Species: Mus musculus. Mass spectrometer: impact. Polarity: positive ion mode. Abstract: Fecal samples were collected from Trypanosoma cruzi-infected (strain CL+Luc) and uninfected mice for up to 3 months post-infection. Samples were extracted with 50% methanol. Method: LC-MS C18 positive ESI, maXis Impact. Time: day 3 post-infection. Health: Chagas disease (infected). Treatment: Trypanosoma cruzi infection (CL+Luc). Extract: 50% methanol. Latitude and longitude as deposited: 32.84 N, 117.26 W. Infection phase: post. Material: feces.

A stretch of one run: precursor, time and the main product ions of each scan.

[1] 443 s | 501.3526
>30% | 501.356
5-30% | 467.311,467.812,499.334,499.375
<5% | 131.077,175.136,281.174,468.307,498.361

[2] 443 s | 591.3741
>30% | 591.374
5-30% | 131.076,151.080,555.361
<5% | 116.077,117.097,175.138,555.867,562.875,589.368

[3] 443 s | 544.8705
>30% | 117.096,131.076,317.160,375.201,433.240,487.286,505.321,506.322,511.333,518.345

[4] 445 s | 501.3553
>30% | 501.356
5-30% | 467.310,467.816,499.335,499.372
<5% | 131.077,157.107,201.103,498.353,499.277

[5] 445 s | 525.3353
>30% | 525.335
5-30% | 104.114,184.079,341.308,496.331
<5% | 86.103,117.098,125.004,342.314,496.834

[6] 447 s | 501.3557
>30% | 501.355
5-30% | 467.309,467.813,499.334,499.375
<5% | 371.249,443.352,498.310

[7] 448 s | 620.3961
>30% | 620.395
5-30% | 131.076,584.382,584.884
<5% | 103.083,117.096,165.097,175.137,230.121,371.208

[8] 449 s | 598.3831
>30% | 598.382
5-30% | 131.075,562.371,562.872
<5% | 103.083,117.099,175.138,563.372,563.873,569.383

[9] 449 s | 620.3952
>30% | 620.396
5-30% | 584.386
<5% | 117.097,131.076,353.204,371.213,584.883,585.387,591.395,591.899

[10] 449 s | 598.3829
>30% | 598.382
5-30% | 131.076,562.373
<5% | 117.096,175.138,562.874,563.377,569.380,569.884,570.377

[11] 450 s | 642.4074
>30% | 642.408
5-30% | 165.096,469.368
<5% | 117.097,131.076,175.137,233.180,470.369,606.397,613.401

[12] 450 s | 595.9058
>30% | 117.097,131.076,175.139,562.372,562.871
5-30% | 103.046,157.130,419.235,563.373,569.883

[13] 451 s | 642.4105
>30% | 642.408
5-30% | 165.096,469.369
<5% | 117.097,131.076,175.137,470.372,606.396,606.903,613.407

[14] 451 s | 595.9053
>30% | 103.046,117.097,131.076,175.137,233.181,361.188,477.264,562.371,569.381,569.884

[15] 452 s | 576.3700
>30% | 576.370
<5% | 87.053,117.097,131.076,175.138,491.283,540.359,540.860,547.370,547.863

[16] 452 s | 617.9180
>30% | 117.099,131.077,175.139,233.180,313.205,584.386,584.881,591.395,591.897,614.414

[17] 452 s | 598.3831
>30% | 598.383
<5% | 117.098,175.137,361.186,419.225,477.269,562.379,569.379,569.879,593.347

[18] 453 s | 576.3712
>30% | 576.370
<5% | 117.098,131.076,175.140,375.203,433.239,491.288,540.360,540.853,547.366

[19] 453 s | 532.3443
>30% | 496.335,532.345
5-30% | 496.836,497.335
<5% | 117.098,131.076,201.104,259.143,389.252,447.294

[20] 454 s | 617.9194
>30% | 103.047,117.097,131.079,165.096,175.139,405.214,584.383,591.396,591.890,614.408

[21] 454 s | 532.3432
>30% | 496.335,532.342
5-30% | 131.078,496.835,497.333
<5% | 201.101,259.143,496.785,497.840,519.323

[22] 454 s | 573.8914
>30% | 103.045,117.096,131.076,175.138,375.200,433.246,491.287,540.358,547.366,547.867

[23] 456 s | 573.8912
>30% | 117.098,131.077,175.138,317.160,375.201,491.284,540.365,547.369,547.872,549.323

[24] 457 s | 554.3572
>30% | 554.356
5-30% | 525.351
<5% | 131.077,331.174,371.241,518.345,518.839,519.349,525.850,551.351

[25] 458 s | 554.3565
>30% | 554.356
<5% | 117.096,133.093,175.139,331.177,389.221,518.349,525.352,525.848,551.354

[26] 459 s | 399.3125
>30% | 399.310
5-30% | 81.077,95.093,123.051,135.122,149.140,205.242
<5% | 109.106,133.106,217.199

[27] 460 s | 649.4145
>30% | 649.416
5-30% | 131.077,613.403,613.906
<5% | 99.085,117.098,175.137,614.404,646.389,647.403

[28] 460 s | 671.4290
>30% | 671.429
5-30% | 131.075,635.419,635.924
<5% | 117.097,157.124,175.137,313.195,636.420,669.373

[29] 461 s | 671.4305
>30% | 671.429
5-30% | 635.421
<5% | 103.046,115.080,117.096,131.075,175.137,623.362,635.919,636.423

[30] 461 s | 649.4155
>30% | 649.415
5-30% | 131.076,613.407
<5% | 117.097,175.137,186.129,613.913,614.407,620.414,647.437

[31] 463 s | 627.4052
>30% | 627.404
<5% | 117.097,131.076,175.138,313.201,567.366,591.391,591.890,593.347,598.909

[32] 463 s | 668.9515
>30% | 117.098,175.139,642.431,665.442,665.943
5-30% | 103.045,233.180,389.249,623.362,635.421

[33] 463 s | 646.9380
>30% | 103.046,117.097,175.139,233.179,405.209,613.405,613.907,620.410,643.423,643.933

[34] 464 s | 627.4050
>30% | 627.403
<5% | 103.045,117.097,157.110,175.136,186.129,361.189,419.228,593.350,598.398

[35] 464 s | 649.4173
>30% | 649.417
<5% | 117.097,175.138,347.173,389.251,405.212,471.378,613.408,620.413,637.380

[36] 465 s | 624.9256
>30% | 117.098,175.138,233.182,361.186,419.225,477.267,591.392,598.398,621.415,622.030

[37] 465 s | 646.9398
>30% | 117.098,131.076,175.138,233.179,347.172,405.216,463.258,471.384,620.414,643.431

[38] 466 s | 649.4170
>30% | 649.417
<5% | 117.098,157.109,175.136,233.180,463.255,471.380,620.412,620.918,647.423

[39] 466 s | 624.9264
>30% | 103.047,117.097,175.137,477.266,593.350,598.399,598.902,622.031
5-30% | 108.092,621.423

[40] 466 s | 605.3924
>30% | 605.390
5-30% | 165.096
<5% | 117.097,175.138,433.242,491.283,549.324,569.883,576.385,576.890

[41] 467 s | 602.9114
>30% | 117.096,165.096,175.137,375.201,569.380,576.388
5-30% | 131.077,433.243,549.323,576.889

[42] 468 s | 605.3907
>30% | 605.389
5-30% | 165.096
<5% | 103.045,117.098,175.139,375.204,433.247,491.284,549.323,576.393

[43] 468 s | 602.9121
>30% | 103.044,117.097,157.129,165.097,175.138,375.201,491.285,549.330,576.389,576.892

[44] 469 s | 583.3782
>30% | 583.378
<5% | 87.047,99.088,117.097,131.077,233.179,389.223,554.377,554.881,563.341

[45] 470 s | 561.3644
>30% | 525.352,561.365
5-30% | 131.074,525.849,526.352,558.036,558.361,558.692,559.326,559.372

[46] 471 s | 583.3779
>30% | 583.378
<5% | 117.062,117.096,175.139,331.174,389.214,528.007,547.378,554.381,554.885

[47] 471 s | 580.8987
>30% | 117.096,175.135,389.220,505.302,554.373,554.872,563.339
5-30% | 117.061,233.173,447.255

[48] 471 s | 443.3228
>30% | 151.081
5-30% | 109.107,135.122,147.121,152.084,163.154,165.099,177.096,191.111,205.129

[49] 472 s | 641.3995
>30% | 641.403
5-30% | 131.076,605.391,605.896,606.393,638.391,638.894
<5% | 103.046,117.101,606.889

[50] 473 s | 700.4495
>30% | 700.451
5-30% | 117.096,175.139
<5% | 131.076,157.109,186.131,233.181,391.196,664.441,664.947

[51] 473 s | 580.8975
>30% | 117.099,389.218,447.260,554.377,554.880,577.388
5-30% | 555.367,577.900,578.377,579.346

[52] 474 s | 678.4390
>30% | 678.438
5-30% | 117.098
<5% | 103.045,103.083,115.083,157.110,175.138,389.252,447.299,642.427

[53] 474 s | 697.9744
>30% | 117.098,175.137,233.181,623.362,681.408,694.462,694.967
5-30% | 108.093,115.084,389.252

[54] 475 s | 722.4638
>30% | 722.465
5-30% | 117.098
<5% | 87.053,157.109,175.138,233.181,389.258,609.346,667.393,693.461

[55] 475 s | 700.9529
>30% | 700.953
5-30% | 117.099
<5% | 108.092,131.076,157.110,175.138,186.131,233.179,389.254,671.451

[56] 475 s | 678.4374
>30% | 678.437
5-30% | 117.097
<5% | 103.046,175.138,233.178,347.173,389.255,405.211,649.435,649.938

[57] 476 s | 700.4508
>30% | 700.450
<5% | 99.087,117.096,175.139,186.129,233.178,333.158,623.363,671.445,681.405

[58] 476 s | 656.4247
>30% | 656.424
5-30% | 117.097
<5% | 131.077,175.136,186.128,419.227,593.348,620.418,627.419,651.394

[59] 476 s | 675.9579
>30% | 103.044,117.097,175.138,233.180,405.214,463.252,521.293,637.376,649.429,672.452

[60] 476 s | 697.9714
>30% | 117.097,175.138,694.463,694.960
5-30% | 103.046,157.127,367.197,391.194,449.237,693.963
